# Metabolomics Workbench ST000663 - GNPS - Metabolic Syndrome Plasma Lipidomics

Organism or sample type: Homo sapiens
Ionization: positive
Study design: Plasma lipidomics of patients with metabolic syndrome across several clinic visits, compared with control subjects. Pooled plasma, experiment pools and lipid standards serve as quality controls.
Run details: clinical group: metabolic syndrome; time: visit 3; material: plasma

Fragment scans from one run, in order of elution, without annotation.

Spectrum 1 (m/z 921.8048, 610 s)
mz	RelativeIntensity
293.2263	0.04
294.2302	0.02
311.2356	0.07
312.2390	0.04
313.2718	0.05
314.2770	0.02
337.2738	0.02
574.4838	0.03
575.5011	0.67
576.5040	1.00
599.5013	0.05
600.5037	0.12
602.5190	0.03
621.4830	0.02
622.4910	0.06
623.4979	0.12
624.5040	0.25
647.4990	0.13
648.5039	0.33
649.5159	0.03
650.5187	0.06
886.7308	0.02
904.7418	0.29

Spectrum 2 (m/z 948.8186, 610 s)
mz	RelativeIntensity
311.2355	0.05
312.2407	0.04
339.2882	0.05
340.2903	0.04
599.4993	0.04
600.5014	0.07
601.5131	0.38
602.5195	1.00
603.5225	0.86
624.5060	0.03
625.5178	0.06
626.5194	0.18
627.5222	0.18
647.5000	0.06
648.5024	0.24
649.5083	0.33
650.5190	0.22
651.5229	0.27
674.5247	0.03
675.5193	0.04
931.7612	0.48
945.7228	0.04

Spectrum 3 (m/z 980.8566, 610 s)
mz	RelativeIntensity
102.1289	0.42
291.2324	0.01
445.3720	0.01
655.4877	0.03
846.7532	0.01
963.7264	0.11
963.8108	0.01
980.8544	1.00

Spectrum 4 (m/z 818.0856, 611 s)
mz	RelativeIntensity
184.0773	0.06
252.2695	0.07
518.5310	1.00
520.5377	0.27
538.5491	0.03
800.7785	0.68
800.8138	0.06

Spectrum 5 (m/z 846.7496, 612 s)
mz	RelativeIntensity
211.2053	0.03
237.2210	0.04
239.2366	0.02
245.2261	0.04
263.2363	0.12
265.2522	0.05
285.2415	0.03
311.2574	0.03
313.2729	0.04
319.2624	0.02
337.2730	0.03
339.2878	0.04
545.7139	0.02
547.4669	0.88
549.4823	1.00
551.5010	0.03
573.4820	0.83
575.4973	0.85
577.5133	0.08
601.5127	0.89
603.5270	0.13
811.7110	0.09
829.7211	0.43
844.0314	0.07
846.7453	0.63

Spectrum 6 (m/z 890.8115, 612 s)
mz	RelativeIntensity
88.1135	0.27
575.4984	0.04
577.5153	0.26
577.6788	0.01
579.5321	0.07
585.4838	0.01
587.5002	0.01
589.5187	0.01
590.4968	0.01
591.4976	0.01
599.5165	0.01
601.5149	0.01
603.5281	0.08
617.5071	0.02
617.5354	0.01
873.7465	0.06
890.8075	1.00

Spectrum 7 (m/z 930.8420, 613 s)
mz	RelativeIntensity
102.1290	0.65
601.5165	0.02
625.5179	0.01
930.8414	1.00

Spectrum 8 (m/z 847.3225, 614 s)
mz	RelativeIntensity
263.2357	0.03
313.2743	0.02
547.4698	0.62
548.4695	0.03
549.4846	1.00
550.4873	0.05
551.5004	0.09
573.4847	0.74
574.4892	0.03
575.4998	0.68
576.5031	0.03
577.5155	0.07
601.5159	0.53
602.5186	0.03
603.5292	0.04
811.7090	0.04
829.7238	0.14

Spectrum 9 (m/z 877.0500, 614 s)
mz	RelativeIntensity
245.2265	0.02
263.2367	0.04
264.2371	0.03
313.2723	0.02
314.2737	0.02
339.2832	0.02
573.4857	0.09
574.4871	0.09
575.4957	0.36
576.4979	0.60
577.5059	0.98
578.5097	1.00
579.5135	0.65
580.5253	0.07
581.5259	0.04
599.4977	0.10
600.5042	0.13
601.5092	0.45
602.5114	0.64
603.5181	0.59
604.5248	0.29
605.5250	0.24
841.7371	0.06
855.7504	0.04
858.7395	0.03
859.7489	0.67
873.9640	0.03

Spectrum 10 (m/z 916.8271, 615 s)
mz	RelativeIntensity
59.0629	0.01
88.1136	0.30
601.5182	0.01
603.5308	0.08
605.5446	0.26
612.6094	0.01
615.4927	0.01
617.5071	0.01
899.7599	0.05
916.8224	1.00

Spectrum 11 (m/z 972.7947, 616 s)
mz	RelativeIntensity
88.1132	0.01
116.1436	0.02
203.1804	0.01
269.2261	0.01
287.2356	0.01
311.2389	0.01
313.2727	0.01
339.2894	0.02
599.5051	0.01
623.4999	0.03
625.5153	0.10
627.5327	0.14
629.5603	0.01
649.5109	0.03
651.5317	0.06
653.5482	0.02
673.5164	0.03
675.5502	0.01
699.5320	0.03
937.7520	0.01
955.7650	0.06
972.7938	1.00

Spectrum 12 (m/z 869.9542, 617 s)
mz	RelativeIntensity
184.0717	0.11
237.2440	0.03
265.2646	0.06
572.4688	0.02
572.5735	0.07
589.5885	0.04
596.4536	0.06
598.5873	0.10
599.4906	0.06
768.5775	0.05
782.5638	1.00

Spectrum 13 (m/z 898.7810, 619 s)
mz	RelativeIntensity
243.2102	0.02
261.2205	0.06
263.2359	0.05
265.2519	0.04
337.2719	0.04
339.2881	0.09
549.4827	0.03
573.4839	0.02
575.4990	0.22
577.5148	0.07
597.4830	0.08
599.4977	1.00
601.5127	0.95
603.5290	0.63
617.5053	0.02
625.5149	0.25
627.5297	0.06
863.7422	0.11
881.7515	0.68
895.8886	0.04
898.7756	0.90

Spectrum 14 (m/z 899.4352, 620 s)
mz	RelativeIntensity
261.2204	0.04
263.2363	0.03
265.2520	0.03
337.2721	0.02
339.2874	0.06
575.4989	0.14
577.5151	0.06
597.4831	0.05
599.4989	1.00
600.5034	0.13
601.5142	0.94
602.5186	0.12
603.5299	0.47
604.5312	0.07
625.5146	0.15
627.5283	0.03
863.7398	0.06
881.7519	0.38
882.7554	0.08

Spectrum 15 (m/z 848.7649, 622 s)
mz	RelativeIntensity
237.2207	0.02
265.2520	0.05
547.7208	0.02
549.4823	1.00
551.5011	0.14
575.4979	0.76
577.5129	0.64
603.5291	0.56
831.7372	0.09
846.0374	0.03
848.7604	0.50

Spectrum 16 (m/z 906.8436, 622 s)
mz	RelativeIntensity
60.0840	0.01
102.1296	0.52
578.5168	0.01
603.5130	0.01
605.5386	0.02
829.7025	0.01
903.7332	0.04
903.9245	0.01
906.8360	1.00

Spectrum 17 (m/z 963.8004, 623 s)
mz	RelativeIntensity
102.1292	0.03
132.1479	0.04
313.2591	0.02
523.4759	0.07
590.5220	0.09
616.5407	0.09
618.5547	0.07
629.5464	0.03
630.5517	0.03
637.5045	0.03
640.5459	0.04
641.5421	0.03
642.5441	0.06
663.5338	0.05
664.5212	0.03
664.5739	0.02
666.5510	0.05
678.5540	0.03
843.6707	0.03
881.6949	0.04
881.7230	0.08
881.7549	0.10
881.7759	0.08
903.6853	1.00
919.6390	0.02
919.6711	0.04
919.7096	0.07
928.7692	0.08
945.8015	0.17
946.7827	0.02
946.8030	0.14
953.7513	0.08

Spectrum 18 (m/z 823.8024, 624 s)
mz	RelativeIntensity
522.4562	0.04
523.4694	0.44
524.4725	0.74
549.4841	0.51
550.4880	1.00
551.4993	0.10
552.5023	0.22
577.5151	0.29
578.5192	0.66
606.5496	0.03
806.7247	0.03

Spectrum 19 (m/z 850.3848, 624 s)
mz	RelativeIntensity
549.4843	0.43
550.4882	0.79
551.4981	0.20
552.5029	0.33
575.4993	0.45
576.5029	1.00
577.5127	0.23
578.5178	0.41
579.5219	0.02
603.5306	0.10
604.5334	0.24
832.7390	0.05

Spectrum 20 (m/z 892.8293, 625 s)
mz	RelativeIntensity
59.0637	0.01
88.1133	0.21
121.1048	0.01
264.2668	0.01
323.1003	0.02
550.4816	0.01
576.4788	0.01
577.5204	0.06
579.5410	0.07
601.5079	0.03
603.5350	0.02
605.5563	0.05
815.6211	0.02
827.6623	0.11
845.6545	0.09
857.7042	0.11
857.7638	0.03
875.7339	0.01
892.8240	1.00

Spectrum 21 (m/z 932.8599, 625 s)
mz	RelativeIntensity
60.0835	0.01
102.1287	0.50
929.9078	0.01
932.8528	1.00

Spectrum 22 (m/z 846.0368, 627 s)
mz	RelativeIntensity
184.0736	0.26
252.2775	0.08
546.5620	1.00
548.5616	0.11
563.5239	0.11
758.5710	0.39
828.6785	0.55

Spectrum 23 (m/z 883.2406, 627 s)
mz	RelativeIntensity
578.5126	0.04
579.5280	0.04
597.4885	0.11
599.5125	0.03
623.4938	0.02
626.6501	0.03
879.7258	1.00

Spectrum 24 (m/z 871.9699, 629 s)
mz	RelativeIntensity
184.0715	0.33
250.2534	0.19
252.2695	0.16
572.5676	0.95
572.5866	0.57
573.4946	0.18
574.5057	0.06
574.5955	0.65
575.4776	0.38
576.5049	0.44
589.5024	0.18
598.6155	0.36
600.4996	0.39
624.7087	0.18
784.5719	1.00
784.5914	0.14
854.7242	0.97
854.8165	0.21

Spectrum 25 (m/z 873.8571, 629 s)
mz	RelativeIntensity
161.1297	0.03
184.0705	0.04
239.2348	0.04
240.2323	0.02
261.2151	0.03
263.2309	0.06
265.2527	0.03
313.2675	0.04
444.3871	0.04
547.4698	0.02
551.4937	0.08
552.5051	0.05
573.4732	0.03
573.4879	0.13
574.4803	0.18
575.4974	1.00
576.4694	0.04
576.5001	0.48
577.5111	0.78
578.5154	0.33
599.4886	0.09
599.5145	0.13
600.4818	0.04
600.5068	0.23
601.5120	0.84
602.5087	0.16
602.5266	0.13
603.5314	0.18
786.5805	0.17
786.6039	0.14
838.7485	0.03
839.7318	0.05
856.7388	0.23
857.7585	0.25

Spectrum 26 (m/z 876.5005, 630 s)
mz	RelativeIntensity
263.2353	0.03
265.2511	0.03
313.2732	0.02
574.4851	0.02
575.4996	0.44
576.5038	1.00
577.5109	0.76
578.5186	0.89
579.5219	0.34
601.5153	0.38
602.5189	1.00
603.5233	0.50
604.5330	0.15
605.5386	0.06
858.7550	0.11
859.7590	0.10

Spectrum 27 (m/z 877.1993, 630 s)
mz	RelativeIntensity
263.2356	0.03
264.2389	0.02
265.2498	0.02
340.2919	0.02
575.4984	0.24
576.5033	0.76
577.5078	1.00
578.5185	0.69
579.5212	0.72
601.5134	0.18
602.5184	0.71
603.5223	0.93
604.5316	0.12
605.5365	0.15
841.7509	0.03
859.7604	0.20
873.9680	0.03

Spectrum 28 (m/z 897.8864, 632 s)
mz	RelativeIntensity
88.1133	0.17
184.0727	0.17
252.2624	0.08
264.2666	0.04
314.2778	0.07
537.4692	0.05
551.5453	0.05
563.5015	0.19
575.4925	0.04
575.5339	0.12
576.5020	0.08
576.5167	0.15
578.5183	0.27
579.5149	0.07
597.5079	0.06
598.4889	0.10
598.5078	0.04
598.5867	0.37
599.4988	0.20
600.5020	0.09
600.5262	0.09
600.6036	0.41
602.5270	0.19
613.5105	0.06
624.5450	0.08
782.5591	0.06
810.5891	1.00
879.8105	0.05
879.8231	0.11
880.7185	0.11
880.7798	0.07
880.8444	0.16

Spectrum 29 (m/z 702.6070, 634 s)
mz	RelativeIntensity
147.1178	0.12
201.1580	0.10
215.1787	0.07
241.1913	0.11
255.2132	0.11
259.2366	0.15
266.9981	0.12
273.2551	0.08
281.0437	0.16
297.0755	0.31
355.0724	0.54
369.3305	0.14
369.3532	1.00
371.0984	0.41
381.3475	0.85
383.3680	0.32
429.0833	0.05
445.1089	0.10
445.1372	0.15
702.6122	0.99

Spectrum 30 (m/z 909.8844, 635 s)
mz	RelativeIntensity
102.1300	0.35
269.2260	0.03
278.2870	0.05
287.2337	0.04
337.2760	0.05
552.5066	0.06
562.5336	0.06
577.5126	0.09
588.5555	0.03
605.5647	0.10
612.5291	0.03
625.5388	0.08
627.5442	0.11
653.5222	0.03
892.7746	0.20
893.7279	0.08
909.8708	1.00

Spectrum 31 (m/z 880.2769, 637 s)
mz	RelativeIntensity
577.5155	0.13
578.5198	0.56
579.5230	1.00
580.5258	0.73
603.5317	0.05
604.5350	0.27
605.5385	0.58
606.5424	0.52
862.7786	0.04

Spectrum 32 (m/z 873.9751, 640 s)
mz	RelativeIntensity
95.0830	0.04
184.0727	0.06
573.4821	0.14
574.4622	0.12
574.4919	0.50
574.5858	0.59
574.6155	0.25
575.5070	0.57
576.4999	0.69
576.5299	0.10
577.5148	0.29
578.5065	0.05
578.5286	0.12
591.5377	0.23
594.6293	0.08
599.4873	0.17
599.5170	0.10
599.5367	0.08
600.5041	0.81
602.5305	0.34
602.5608	0.08
786.5887	1.00
838.7186	0.15
856.7015	0.06
856.7355	0.41
856.7762	0.15
856.8431	0.52

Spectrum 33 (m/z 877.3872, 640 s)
mz	RelativeIntensity
265.2510	0.03
575.4992	0.09
577.5134	1.00
578.5190	0.09
579.5286	0.07
603.5294	0.73
604.5355	0.06
605.5432	0.02
859.7680	0.03

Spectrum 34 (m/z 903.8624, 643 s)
mz	RelativeIntensity
577.5156	0.02
578.5193	0.04
601.5153	0.21
602.5193	0.41
603.5316	0.60
604.5342	1.00
605.5473	0.19
606.5501	0.36
629.5461	0.03
630.5506	0.06
886.7886	0.12
900.9108	0.02

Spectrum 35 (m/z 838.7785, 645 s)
mz	RelativeIntensity
537.4807	0.17
551.4971	0.22
565.5147	0.60
579.5242	0.18
593.5253	0.02
761.4982	0.06
773.5410	0.03
791.5433	0.02
838.7759	1.00

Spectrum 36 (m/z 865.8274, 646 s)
mz	RelativeIntensity
551.4989	0.04
552.5030	0.07
563.4985	0.15
564.5018	0.27
565.5144	0.52
566.5180	1.00
577.5164	0.42
578.5175	0.86
579.5268	0.05
580.5302	0.07
591.5312	0.47
592.5352	0.99
593.5516	0.02
605.5457	0.09
606.5511	0.16
863.0312	0.02

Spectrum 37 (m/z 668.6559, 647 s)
mz	RelativeIntensity
147.1174	0.02
161.1330	0.03
369.3502	0.41
370.3542	1.00
371.3575	0.66

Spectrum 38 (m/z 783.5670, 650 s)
mz	RelativeIntensity
124.9992	0.01
184.0736	0.35
185.0793	0.08
781.0156	0.01
783.5784	1.00

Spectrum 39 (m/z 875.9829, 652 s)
mz	RelativeIntensity
239.2316	0.02
240.2411	0.02
551.5029	0.11
574.4752	0.06
575.4991	0.36
576.5035	0.62
576.5482	0.02
577.5129	0.30
578.5154	0.64
578.5637	0.02
579.5189	0.08
579.5522	0.10
601.5173	0.41
602.5219	1.00
602.6295	0.10
603.5306	0.06
604.5256	0.21
788.6116	0.16
840.7532	0.04
843.7259	0.05
857.7491	0.19
858.7530	0.13
858.8442	0.04
873.0080	0.03

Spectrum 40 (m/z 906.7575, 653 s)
mz	RelativeIntensity
265.2535	0.02
577.5155	0.10
578.5198	0.06
579.5247	0.05
603.5332	0.19
604.5374	0.60
605.5434	0.86
606.5526	0.97
607.5563	1.00
608.5665	0.04
609.5723	0.04
632.5654	0.07
633.5754	0.12
889.8111	0.06
